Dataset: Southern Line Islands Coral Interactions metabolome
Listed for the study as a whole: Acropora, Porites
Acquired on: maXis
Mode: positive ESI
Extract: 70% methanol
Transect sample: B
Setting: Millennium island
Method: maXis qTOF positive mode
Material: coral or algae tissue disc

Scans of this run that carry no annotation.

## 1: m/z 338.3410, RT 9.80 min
strong (>30%): 296.326 338.340
medium (5-30%): 77.904 113.060 123.040 137.094 221.118 282.978 320.345 325.159

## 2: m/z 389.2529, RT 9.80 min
strong (>30%): 389.250
medium (5-30%): 123.037 150.090 177.083 289.173 318.777 319.155 329.182 387.239 387.289

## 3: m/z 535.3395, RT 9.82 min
strong (>30%): 191.181 473.355 532.364 533.333 533.344 533.376
medium (5-30%): 408.787 487.841 533.299 533.816

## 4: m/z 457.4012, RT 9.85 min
strong (>30%): 457.398
medium (5-30%): 139.074 211.097 219.183 249.180 371.239 415.372 440.279 455.311 455.374

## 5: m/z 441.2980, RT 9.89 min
strong (>30%): 438.500 439.504 441.301
medium (5-30%): 101.061 122.098 167.141 207.100 272.071 405.221 439.273

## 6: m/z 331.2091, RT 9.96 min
strong (>30%): 331.207
medium (5-30%): 149.093 176.095 187.163 203.110 232.095 243.123 295.147 301.170 315.143

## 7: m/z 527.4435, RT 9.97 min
strong (>30%): 525.350 527.441
medium (5-30%): 459.416 506.532 524.575 525.231 525.286 525.426 525.583 525.842

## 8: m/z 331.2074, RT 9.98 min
strong (>30%): 331.204
medium (5-30%): 73.952 123.077 147.003 159.030 196.968 278.146 312.308 328.372 329.190

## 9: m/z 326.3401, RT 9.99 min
strong (>30%): 326.340
medium (5-30%): 111.117 126.126 151.146 195.076 212.146 213.014 243.148 261.114 296.876

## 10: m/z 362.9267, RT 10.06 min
strong (>30%): 158.962 361.174 361.221 361.272
medium (5-30%): 121.101 163.073 252.137 273.110 301.138 361.150

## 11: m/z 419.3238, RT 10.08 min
strong (>30%): 293.142 333.169 417.257 417.293 417.328
medium (5-30%): 158.964 237.244 301.178 359.216 417.371

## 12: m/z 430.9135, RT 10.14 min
strong (>30%): 158.964 226.949 429.256 429.339
medium (5-30%): 194.079 227.957 363.251 373.206 429.295 429.369

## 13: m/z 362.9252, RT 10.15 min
strong (>30%): 158.961 226.951 361.230 361.270
medium (5-30%): 123.039 233.111 251.124 303.162 360.213 361.120

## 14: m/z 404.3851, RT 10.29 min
strong (>30%): 207.020 223.090 231.138 235.097 283.257 305.122 331.214 343.141 345.183 347.257

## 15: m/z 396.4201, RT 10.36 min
strong (>30%): 173.172 284.294 396.417
medium (5-30%): 71.039 142.126 250.130 254.287 295.123 394.246 394.405

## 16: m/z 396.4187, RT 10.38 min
strong (>30%): 284.294 285.294 394.393 396.421
medium (5-30%): 112.114 144.133 172.014 172.167 211.092 228.230

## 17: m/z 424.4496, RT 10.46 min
strong (>30%): 124.082 137.058 172.168 296.328 424.449
medium (5-30%): 91.056 173.173 193.087 205.123 237.103

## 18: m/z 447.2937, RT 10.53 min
strong (>30%): 447.291
medium (5-30%): 336.187 343.267 359.246 361.199 387.282 390.227 445.267 445.336 445.360

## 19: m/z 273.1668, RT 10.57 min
strong (>30%): 176.142 273.165
medium (5-30%): 110.104 135.115 155.066 186.127 192.077 198.123 207.097 271.159

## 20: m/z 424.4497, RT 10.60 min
strong (>30%): 172.167 424.450
medium (5-30%): 120.097 123.038 137.059 193.085 206.173 255.131 265.185 292.135

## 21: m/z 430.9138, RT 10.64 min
strong (>30%): 158.963 226.955 313.177 429.265
medium (5-30%): 123.036 249.190 294.132 337.220 429.280 429.319

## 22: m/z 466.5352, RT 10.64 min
strong (>30%): 466.531
medium (5-30%): 111.044 242.281 337.161 352.188 384.437 463.302 464.252 464.302
weak (<5%): 236.135

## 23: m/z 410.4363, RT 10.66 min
strong (>30%): 158.154 410.432
medium (5-30%): 99.928 137.056 165.084 195.094 203.076 217.170 300.325 392.419

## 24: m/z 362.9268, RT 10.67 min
strong (>30%): 158.964 361.228 361.268
medium (5-30%): 193.078 223.093 228.955 234.981 271.150 360.217 361.155

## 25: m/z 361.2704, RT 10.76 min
strong (>30%): 122.093 158.960 177.123 185.091 205.043 282.226 305.165 359.206 359.254 361.266

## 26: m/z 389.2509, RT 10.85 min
strong (>30%): 389.248
medium (5-30%): 163.108 201.024 283.105 319.165 387.234
weak (<5%): 101.099 249.184 315.187 387.000

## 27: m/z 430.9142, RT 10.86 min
strong (>30%): 158.962 226.948
medium (5-30%): 165.084 305.131 428.215 429.231 429.272 429.286 429.331 429.369

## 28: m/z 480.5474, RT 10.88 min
strong (>30%): 480.545
medium (5-30%): 88.894 121.060 125.094 151.069 207.105 312.314 477.318 477.483 478.309

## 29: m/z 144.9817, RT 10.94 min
strong (>30%): 103.954 105.956 121.967 123.961 131.961 132.088 133.959
medium (5-30%): 104.960 123.977 132.959

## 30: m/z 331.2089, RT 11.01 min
strong (>30%): 331.209
medium (5-30%): 87.011 109.100 123.080 173.115 218.039 221.109 255.161 297.151 329.199

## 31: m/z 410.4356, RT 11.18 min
strong (>30%): 144.140 158.151 163.073 186.184 191.071 249.128 291.160 296.331 369.243 408.238

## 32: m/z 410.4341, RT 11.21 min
strong (>30%): 158.154 208.138 275.153 346.223 410.433
medium (5-30%): 98.097 139.032 186.187 235.118 391.285

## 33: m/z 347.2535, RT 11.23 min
strong (>30%): 111.084 121.063 123.083 136.070 193.082 211.202 215.128 261.018 290.159 291.249

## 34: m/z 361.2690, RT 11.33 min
strong (>30%): 90.979 109.963 158.964 217.048 219.094 257.147 301.263 303.166 319.182 359.253

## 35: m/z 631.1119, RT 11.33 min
strong (>30%): 226.952 629.545 631.117
medium (5-30%): 487.411 627.552 628.356 628.427 628.446 629.428 629.489

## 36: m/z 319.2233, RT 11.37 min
strong (>30%): 111.046 111.076 141.087 165.103 184.981 190.113 229.248 317.057 317.199 319.223

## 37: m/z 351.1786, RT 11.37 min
strong (>30%): 91.875 123.038 187.063 192.105 195.112 237.113 291.169 304.198 349.191 349.275

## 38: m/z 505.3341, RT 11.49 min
strong (>30%): 505.335
medium (5-30%): 97.101 251.168 310.303 347.180 388.131 443.258 457.274 503.315 503.402

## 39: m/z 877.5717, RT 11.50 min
strong (>30%): 215.125
medium (5-30%): 212.121 213.108 215.088 216.129 217.103 218.105
weak (<5%): 211.125 214.111 214.148

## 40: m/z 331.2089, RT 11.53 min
strong (>30%): 331.208
medium (5-30%): 165.084 177.083 181.985 183.060 193.087 240.279 273.169 301.160 329.188

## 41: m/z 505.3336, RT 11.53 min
strong (>30%): 505.331
medium (5-30%): 189.093 261.156 277.138 287.119 457.277 502.389 503.271 503.313 503.400

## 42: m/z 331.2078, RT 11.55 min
strong (>30%): 331.206
medium (5-30%): 99.076 123.079 135.119 186.091 229.120 255.115 275.174 315.166 329.189

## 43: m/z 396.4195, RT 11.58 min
strong (>30%): 284.290 396.418
medium (5-30%): 109.101 144.137 155.074 173.099 231.137 253.104 270.279 378.406

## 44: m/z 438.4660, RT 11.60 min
strong (>30%): 438.466
medium (5-30%): 172.163 186.182 212.199 214.214 284.295 320.051 326.348 435.270 436.443

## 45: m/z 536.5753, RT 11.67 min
strong (>30%): 254.285 256.260 282.319 284.294 534.351 534.553 536.569
medium (5-30%): 492.536 495.249 533.344

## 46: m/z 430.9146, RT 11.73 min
strong (>30%): 158.963 226.950 429.259 429.298
medium (5-30%): 227.960 293.160 361.261 363.238 429.231 429.325

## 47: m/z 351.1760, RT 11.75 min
strong (>30%): 171.117 179.134 194.165 195.061 209.078 211.095 235.124 293.130 306.165 349.189

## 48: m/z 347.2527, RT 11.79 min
strong (>30%): 194.096 201.121 203.025 232.101 233.112 235.128 243.126 250.112 273.168 290.251

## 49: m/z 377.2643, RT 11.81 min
strong (>30%): 57.962 158.964 237.109 278.139 317.159 319.182 360.276 375.186 375.239 375.284

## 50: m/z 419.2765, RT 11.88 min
strong (>30%): 417.299 419.272
medium (5-30%): 195.064 195.098 209.076 236.836 293.134 321.129 373.299 417.252

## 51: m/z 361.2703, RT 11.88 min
strong (>30%): 137.087 158.965 180.142 188.122 223.087 235.121 277.107 293.095 359.200 361.267

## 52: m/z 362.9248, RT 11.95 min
strong (>30%): 158.962 361.228 361.271
medium (5-30%): 179.143 203.192 251.119 305.135 305.200 319.194 361.185

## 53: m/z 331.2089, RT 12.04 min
strong (>30%): 331.207
medium (5-30%): 113.058 132.989 151.080 151.112 173.055 181.084 184.123 287.224 329.189

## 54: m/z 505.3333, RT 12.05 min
strong (>30%): 503.334 505.332
medium (5-30%): 221.116 226.952 250.156 261.140 435.263 443.341 503.296 503.409

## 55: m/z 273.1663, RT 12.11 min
strong (>30%): 273.166
medium (5-30%): 133.085 172.108 176.100 176.147 180.151 184.112 191.137 257.119

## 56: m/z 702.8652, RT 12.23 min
strong (>30%): 226.951
medium (5-30%): 158.961 362.927 430.916 433.251 699.592 699.644 700.010 700.524 700.584

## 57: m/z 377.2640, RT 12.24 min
strong (>30%): 375.239 377.261
medium (5-30%): 165.121 191.039 193.982 215.070 289.209 309.126 319.187 333.267

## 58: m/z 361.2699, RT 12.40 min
strong (>30%): 140.081 158.962 163.063 177.092 207.135 231.168 265.105 322.098 345.171 359.155

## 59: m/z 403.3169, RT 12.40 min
strong (>30%): 177.089 251.130 273.163 290.814 313.206 317.207 331.205 345.169 345.236 401.213

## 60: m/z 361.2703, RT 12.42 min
strong (>30%): 158.961 163.068 191.025 192.094 226.954 275.192 289.139 303.177 313.195 359.216

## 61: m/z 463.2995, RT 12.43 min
strong (>30%): 461.276 461.298 463.303
medium (5-30%): 123.041 223.097 226.256 389.240 401.299 443.349 461.353

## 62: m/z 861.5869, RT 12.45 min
strong (>30%): 522.596 523.599 861.592
medium (5-30%): 226.947 430.919 521.079 544.349 587.271 858.589 859.630

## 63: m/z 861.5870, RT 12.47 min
strong (>30%): 226.951 236.106 380.228 522.598 523.603 861.589
medium (5-30%): 173.150 186.995 430.919 858.621

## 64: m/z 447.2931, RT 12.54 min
strong (>30%): 447.293
medium (5-30%): 107.967 158.967 180.988 333.277 379.199 387.252 445.277 445.325 445.361

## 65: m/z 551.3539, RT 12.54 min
strong (>30%): 254.283 282.314 338.334 449.323 464.549 481.242 482.520 549.348 549.621 551.349

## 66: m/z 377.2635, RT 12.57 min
strong (>30%): 80.919 97.105 170.964 180.081 197.118 235.124 290.145 317.198 333.206 375.241

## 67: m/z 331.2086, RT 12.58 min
strong (>30%): 331.207
medium (5-30%): 97.062 124.117 137.135 169.015 183.063 191.104 197.113 263.063 329.190

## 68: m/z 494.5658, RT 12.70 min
strong (>30%): 158.964 494.565
medium (5-30%): 123.083 237.106 251.120 254.278 460.477 491.266 492.300 492.326

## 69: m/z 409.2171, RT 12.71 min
strong (>30%): 109.100 137.059 185.118 267.170 279.156 293.138 309.133 344.223 407.233 407.262

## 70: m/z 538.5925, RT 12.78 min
strong (>30%): 254.283 482.525 535.368 536.610 538.588
medium (5-30%): 268.294 270.314 282.314 493.555 535.328

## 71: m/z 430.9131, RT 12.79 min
strong (>30%): 158.963 226.950
medium (5-30%): 83.979 209.914 346.290 361.239 365.163 373.197 373.308 429.264

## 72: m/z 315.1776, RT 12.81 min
strong (>30%): 95.094 137.099 156.077 158.072 183.056 187.109 218.186 296.249 313.269 315.173

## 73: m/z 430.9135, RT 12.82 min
strong (>30%): 90.977 127.035 158.961 174.025 205.081 226.951 293.140 313.200 362.380 373.232

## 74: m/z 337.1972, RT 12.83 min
strong (>30%): 149.129 167.137 181.087 187.093 205.101 216.037 221.151 224.136 335.229 335.254

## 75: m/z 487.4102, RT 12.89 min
strong (>30%): 123.038 419.318 487.410
medium (5-30%): 193.083 301.120 332.124 401.306 454.794 472.008 485.359

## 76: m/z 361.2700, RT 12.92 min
strong (>30%): 158.964
medium (5-30%): 135.076 171.052 187.152 231.065 233.151 303.192 313.190 332.190 359.212

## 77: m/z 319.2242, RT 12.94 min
strong (>30%): 165.087 184.096 188.139 207.137 221.109 231.122 237.140 261.105 261.149 275.195

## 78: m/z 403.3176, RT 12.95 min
strong (>30%): 109.098 158.972 198.987 201.132 209.072 230.164 232.750 265.098 345.122 403.317

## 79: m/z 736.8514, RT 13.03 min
strong (>30%): 226.950 253.072 271.086 362.925 383.202 428.039 430.914 522.602 523.601 733.551

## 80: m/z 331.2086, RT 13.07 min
strong (>30%): 331.205
medium (5-30%): 119.083 121.087 183.103 255.112 268.968 273.116 290.145 313.205 315.149

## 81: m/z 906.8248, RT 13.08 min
strong (>30%): 158.964 226.949 362.928 430.911 498.900 522.581 523.591 566.880 634.873
medium (5-30%): 294.939

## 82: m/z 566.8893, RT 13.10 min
strong (>30%): 158.962 226.949
medium (5-30%): 227.953 254.282 563.371 564.375 565.373
weak (<5%): 197.870 447.360 565.275

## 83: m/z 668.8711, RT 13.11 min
strong (>30%): 226.945 362.922 430.912 566.879
medium (5-30%): 122.096 158.962 363.913 431.927 632.368 634.868

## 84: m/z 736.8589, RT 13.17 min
strong (>30%): 226.950 430.906 634.885
medium (5-30%): 158.961 227.965 304.892 319.165 362.926 497.974 498.897

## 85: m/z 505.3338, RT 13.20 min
strong (>30%): 304.896 505.341
medium (5-30%): 180.127 220.938 236.904 277.088 314.878 323.178 423.292 503.310

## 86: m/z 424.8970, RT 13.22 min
strong (>30%): 158.929 199.099 214.917 218.910 220.933 224.929 232.928 250.972 294.884 366.239

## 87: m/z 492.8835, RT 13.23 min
strong (>30%): 149.085 288.923 304.163 304.886 425.871 461.785 490.297 491.150 491.316 491.324

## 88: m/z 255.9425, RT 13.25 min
strong (>30%): 123.009 123.969 131.951 140.917 155.027 158.927 163.931 191.030 198.866 211.943

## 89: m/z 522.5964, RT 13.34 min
strong (>30%): 240.950 281.101 354.392 368.154 432.079 454.530 470.793 473.873 505.361 522.591

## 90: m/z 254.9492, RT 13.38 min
strong (>30%): 91.054 140.919 167.910 183.913 185.051 185.930 194.998 195.909 210.884 234.948

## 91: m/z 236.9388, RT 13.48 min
strong (>30%): 105.070 113.028 122.127 140.989 167.914 179.102 181.961 182.993 183.905 235.139

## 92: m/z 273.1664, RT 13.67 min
strong (>30%): 164.975 173.888 174.035 193.115 194.917 195.891 198.928 216.939 234.952
medium (5-30%): 138.920

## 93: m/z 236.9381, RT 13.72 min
strong (>30%): 113.962 134.942 137.101 152.947 154.931 168.977 170.961 178.916 184.966 195.952

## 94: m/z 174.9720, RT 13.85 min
strong (>30%): 94.960 100.953 116.925 120.989 122.945 136.942 138.950 140.957 154.890 156.956

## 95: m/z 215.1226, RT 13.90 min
strong (>30%): 90.902 142.076 160.910 165.899 172.941 186.926
medium (5-30%): 121.067 167.977
weak (<5%): 98.041

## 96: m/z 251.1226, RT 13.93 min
strong (>30%): 121.102 128.982 130.008 131.006 176.935 194.998 204.932 216.939 234.941 234.957

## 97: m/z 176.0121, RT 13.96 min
strong (>30%): 119.091 119.966 120.954 133.927 138.952 140.958 152.955
medium (5-30%): 120.925 139.952 155.880

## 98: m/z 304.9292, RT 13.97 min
strong (>30%): 95.047 124.986 147.116 172.892 220.929 227.879 236.099 239.161 266.903 284.156
